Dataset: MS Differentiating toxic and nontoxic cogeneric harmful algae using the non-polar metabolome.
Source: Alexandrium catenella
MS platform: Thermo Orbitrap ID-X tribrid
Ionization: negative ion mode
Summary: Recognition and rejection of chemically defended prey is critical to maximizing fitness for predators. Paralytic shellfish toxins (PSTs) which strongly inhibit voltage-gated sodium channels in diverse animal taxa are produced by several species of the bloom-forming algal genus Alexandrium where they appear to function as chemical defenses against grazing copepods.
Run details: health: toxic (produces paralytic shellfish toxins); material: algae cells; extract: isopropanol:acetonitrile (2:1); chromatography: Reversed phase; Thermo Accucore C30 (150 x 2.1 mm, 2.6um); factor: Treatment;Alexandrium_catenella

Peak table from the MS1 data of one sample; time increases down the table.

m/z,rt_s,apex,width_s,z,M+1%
759.488,336,1.5e5,3,-,-
789.565,336,2.7e5,5,1,44
1153.942,336,2.4e5,3,1,83
696.471,336,2.0e5,3,-,-
645.495,336,1.5e5,5,1,50
519.027,336,1.1e5,18,-,-
579.027,336,9.5e4,8,-,-
1097.694,336,9.3e4,6,1,57
677.572,336,9.1e4,6,1,45
561.036,336,8.7e4,18,-,-
677.479,336,8.1e4,2,-,-
787.594,337,3.5e5,6,1,56
797.579,337,1.7e5,5,1,54
316.948,337,1.2e5,15,-,-
241.011,337,1.1e5,16,-,-
1178.961,337,1.1e5,3,-,-
955.535,337,1.0e5,6,-,-
368.999,337,9.9e4,23,-,-
283.001,337,8.9e4,16,-,-
262.995,337,7.9e4,17,-,-
1179.958,338,3.6e5,4,1,71
351.008,338,1.0e5,11,-,-
1088.664,338,2.5e5,6,1,62
942.660,338,2.1e5,6,1,52
795.563,338,1.7e5,9,1,53
1010.647,338,1.0e5,4,1,46
518.473,338,9.2e4,7,-,-
1499.015,338,8.6e4,3,-,-
805.620,339,4.0e5,4,1,47
1121.694,339,3.6e5,4,1,74
1011.571,339,2.7e5,5,1,87
946.653,339,1.1e5,8,-,-
681.531,339,9.1e4,6,-,-
1231.973,340,4.8e5,4,1,60
1500.018,340,1.3e5,4,-,-
702.498,340,9.7e4,4,-,-
821.579,340,9.0e4,4,-,-
1753.463,340,8.8e4,3,-,-
447.007,340,8.6e4,40,-,-
1027.566,340,8.1e4,6,-,-
